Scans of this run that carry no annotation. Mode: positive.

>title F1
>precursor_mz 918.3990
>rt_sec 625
Ion m/z,Intensity
612.883,31.3
613.889,100.0
614.897,32.3
615.890,22.8
$$$$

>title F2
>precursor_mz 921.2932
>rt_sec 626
Ion m/z,Intensity
611.878,0.6
612.883,0.7
613.890,2.7
614.894,7.8
615.898,12.3
616.900,11.2
632.852,0.8
633.858,0.8
918.364,0.9
921.298,100.0
$$$$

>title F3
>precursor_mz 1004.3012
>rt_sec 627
Ion m/z,Intensity
102.128,5.1
919.277,36.5
922.300,100.0
1004.291,73.6
$$$$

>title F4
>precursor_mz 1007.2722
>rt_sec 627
Ion m/z,Intensity
922.298,90.1
925.316,13.2
1007.279,100.0
$$$$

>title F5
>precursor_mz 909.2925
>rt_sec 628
Ion m/z,Intensity
579.529,1.5
603.827,1.0
604.832,11.3
605.841,15.1
606.846,13.8
607.850,14.7
608.858,11.2
609.868,9.5
610.870,5.5
611.872,4.0
612.879,3.1
615.901,0.7
909.293,100.0
$$$$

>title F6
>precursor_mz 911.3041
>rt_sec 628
Ion m/z,Intensity
605.838,1.4
606.848,16.9
607.854,20.9
608.858,18.9
609.864,15.2
610.870,12.8
611.878,8.8
612.881,5.3
613.884,1.5
911.307,100.0
$$$$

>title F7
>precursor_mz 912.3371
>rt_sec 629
Ion m/z,Intensity
606.848,6.5
607.852,81.3
608.859,100.0
609.864,94.0
610.871,58.2
611.878,46.7
612.883,27.5
613.893,12.0
$$$$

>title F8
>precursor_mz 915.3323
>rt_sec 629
Ion m/z,Intensity
609.866,3.5
610.872,34.3
611.879,37.3
612.885,22.8
613.889,8.6
915.333,100.0
$$$$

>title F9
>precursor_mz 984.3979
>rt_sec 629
Ion m/z,Intensity
88.073,0.7
88.112,7.4
89.115,0.5
610.855,1.9
610.893,3.8
611.863,0.9
611.880,2.8
612.878,4.3
924.275,1.7
924.314,1.7
924.776,1.2
926.343,2.3
967.810,2.4
984.398,100.0
$$$$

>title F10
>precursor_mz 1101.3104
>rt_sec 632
Ion m/z,Intensity
207.034,1.9
221.087,2.0
223.066,1.6
267.004,3.7
281.051,9.9
282.053,2.0
297.081,2.1
341.018,11.5
342.023,3.7
343.019,2.2
355.070,29.5
356.068,8.4
357.067,4.2
371.102,24.5
372.097,7.2
373.107,5.2
415.038,2.7
429.089,16.2
430.087,6.2
431.077,2.4
445.121,13.2
446.122,6.4
447.102,2.7
503.105,3.7
504.111,2.1
519.137,3.7
520.134,3.9
577.132,2.3
578.138,1.8
937.302,2.9
1041.313,2.0
1041.770,1.7
1065.771,2.6
1101.312,100.0
$$$$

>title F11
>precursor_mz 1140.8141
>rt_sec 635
Ion m/z,Intensity
221.084,1.5
223.064,1.6
267.000,3.0
268.001,1.0
268.999,1.2
281.051,5.9
282.052,2.5
283.048,2.4
297.085,2.2
341.019,5.6
342.017,3.0
343.017,3.6
344.018,1.2
355.070,17.0
356.071,9.8
357.067,9.8
358.069,3.2
359.070,1.5
371.102,17.4
372.102,9.5
373.097,9.2
374.098,2.8
375.098,1.3
429.089,8.3
430.087,6.3
431.087,5.9
432.088,2.5
445.119,8.4
446.120,6.5
447.118,6.2
448.117,2.8
449.117,1.4
503.106,1.8
504.107,1.6
505.104,1.8
1140.816,100.0
$$$$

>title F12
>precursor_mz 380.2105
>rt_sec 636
Ion m/z,Intensity
88.114,20.4
102.130,100.0
195.119,7.9
201.048,8.5
251.049,10.6
256.972,6.4
259.939,29.4
260.956,5.1
279.093,69.9
285.944,5.4
319.880,9.1
319.965,4.1
363.307,6.0
$$$$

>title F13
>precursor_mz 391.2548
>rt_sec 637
Ion m/z,Intensity
149.023,100.0
167.034,11.6
279.159,6.8
$$$$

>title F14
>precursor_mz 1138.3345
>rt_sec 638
Ion m/z,Intensity
267.004,3.9
281.056,14.0
297.087,6.2
341.011,6.3
342.019,10.0
355.069,40.7
356.073,13.0
357.072,6.0
371.096,22.2
371.111,10.5
372.102,12.9
373.099,9.4
416.030,3.7
429.084,15.2
429.096,3.3
430.090,1.9
431.078,3.8
445.124,29.1
446.125,7.4
447.121,8.9
503.116,4.1
504.099,6.6
519.132,7.0
843.759,2.6
953.356,8.4
955.382,12.6
1078.002,13.0
1138.327,100.0
$$$$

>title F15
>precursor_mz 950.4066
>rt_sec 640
Ion m/z,Intensity
612.885,2.3
613.892,25.3
614.893,2.5
644.942,4.5
645.947,51.8
646.950,4.6
950.406,100.0
$$$$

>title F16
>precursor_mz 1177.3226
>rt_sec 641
Ion m/z,Intensity
147.068,1.4
223.062,1.5
266.998,3.0
281.051,7.4
282.048,2.2
283.043,2.3
297.075,1.1
341.020,6.4
342.015,2.6
343.014,3.1
344.005,1.0
355.068,17.2
356.071,9.9
357.069,7.7
358.071,2.1
359.064,1.0
371.100,17.7
372.100,9.0
373.096,6.6
374.102,2.8
417.034,1.5
429.087,9.0
430.090,5.3
431.081,5.6
432.071,1.2
432.098,1.6
445.119,8.1
446.121,6.2
447.116,5.8
448.110,1.6
503.110,1.6
504.102,1.2
505.109,1.6
520.138,1.1
1141.743,1.1
1177.323,100.0
$$$$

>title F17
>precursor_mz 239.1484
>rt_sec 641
Ion m/z,Intensity
59.053,19.2
60.085,5.0
77.041,15.5
80.949,5.8
88.114,38.6
89.061,6.4
89.117,30.9
102.130,58.7
105.033,63.8
109.095,5.4
116.146,6.9
127.050,7.6
131.087,5.9
133.091,8.9
138.061,6.0
143.052,6.1
151.093,6.3
152.075,6.3
154.091,8.4
155.042,10.8
155.059,8.8
157.103,4.8
160.991,4.9
163.076,100.0
170.079,15.5
179.061,5.2
179.101,8.6
180.978,44.9
181.074,5.2
181.106,13.8
183.115,8.7
197.091,70.7
197.143,5.4
203.115,10.5
221.160,24.8
222.137,10.0
$$$$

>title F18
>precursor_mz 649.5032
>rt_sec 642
Ion m/z,Intensity
88.114,13.5
562.403,100.0
649.499,36.9
$$$$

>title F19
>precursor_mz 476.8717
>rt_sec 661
Ion m/z,Intensity
86.094,37.9
88.115,72.8
102.130,74.2
128.952,55.6
263.010,39.7
329.852,14.8
356.916,15.4
364.170,31.1
398.855,48.9
398.883,32.6
398.924,48.9
416.836,100.0
416.914,16.7
416.941,33.3
416.965,50.0
416.990,33.3
417.141,50.0
$$$$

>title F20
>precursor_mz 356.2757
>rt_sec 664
Ion m/z,Intensity
88.114,69.3
100.111,4.6
102.128,33.1
121.063,13.6
121.076,8.5
133.991,4.3
149.022,6.8
161.095,10.6
165.090,25.8
227.127,100.0
233.157,17.4
234.920,4.7
235.903,6.6
236.030,4.3
242.923,10.6
249.182,12.7
253.143,21.6
255.137,6.4
260.937,31.4
278.950,12.4
283.177,7.8
295.960,33.4
295.997,5.3
296.050,4.2
296.082,7.4
296.203,8.5
297.186,4.3
311.170,4.4
315.171,5.5
321.249,4.4
338.227,8.5
339.190,4.5
339.220,4.5
339.233,5.7
339.248,7.4
339.326,6.3
$$$$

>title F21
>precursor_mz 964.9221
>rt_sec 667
Ion m/z,Intensity
88.113,13.3
291.231,0.8
656.494,0.9
899.797,2.1
904.648,0.8
964.921,100.0
$$$$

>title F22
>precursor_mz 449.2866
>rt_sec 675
Ion m/z,Intensity
59.064,29.9
88.114,2.1
102.129,2.5
388.950,1.9
389.039,1.9
449.289,100.0
$$$$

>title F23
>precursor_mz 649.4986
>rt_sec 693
Ion m/z,Intensity
88.113,14.5
562.400,100.0
649.506,30.2
$$$$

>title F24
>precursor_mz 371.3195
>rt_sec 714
Ion m/z,Intensity
59.064,74.1
88.114,100.0
89.116,5.5
89.121,11.6
101.063,13.1
102.128,27.1
102.136,4.4
103.134,4.4
107.967,10.5
111.041,26.0
129.055,72.4
147.060,15.8
208.932,12.6
233.070,4.4
241.178,15.8
250.980,10.3
251.018,9.2
259.192,19.8
266.998,21.3
267.012,17.8
268.262,21.4
310.943,17.9
311.025,5.1
311.044,11.5
311.052,5.1
311.136,10.2
353.232,5.4
354.232,8.2
355.070,49.1
$$$$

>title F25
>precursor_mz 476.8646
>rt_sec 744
Ion m/z,Intensity
59.067,61.0
86.101,24.6
88.114,24.8
356.947,100.0
416.969,81.1
460.290,28.4
$$$$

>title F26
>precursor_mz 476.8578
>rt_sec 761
Ion m/z,Intensity
88.111,18.4
128.956,61.2
263.026,15.9
306.889,34.3
375.788,28.5
416.827,10.0
416.910,60.0
416.946,30.0
416.967,100.0
417.009,10.0
$$$$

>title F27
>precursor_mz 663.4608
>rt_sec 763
Ion m/z,Intensity
102.128,3.1
383.142,4.3
439.204,10.4
495.268,37.6
525.895,1.9
551.329,32.1
562.401,9.9
576.413,14.7
607.390,36.5
663.453,100.0
$$$$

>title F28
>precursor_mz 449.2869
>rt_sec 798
Ion m/z,Intensity
59.063,92.2
102.128,4.4
449.286,100.0
$$$$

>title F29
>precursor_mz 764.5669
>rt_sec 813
Ion m/z,Intensity
88.112,0.8
102.128,10.7
579.533,18.5
764.574,100.0
$$$$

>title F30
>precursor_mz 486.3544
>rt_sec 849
Ion m/z,Intensity
59.064,2.4
88.114,36.8
102.127,3.4
426.153,2.4
486.353,100.0
$$$$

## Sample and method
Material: lipid standards
Run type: standard
Project: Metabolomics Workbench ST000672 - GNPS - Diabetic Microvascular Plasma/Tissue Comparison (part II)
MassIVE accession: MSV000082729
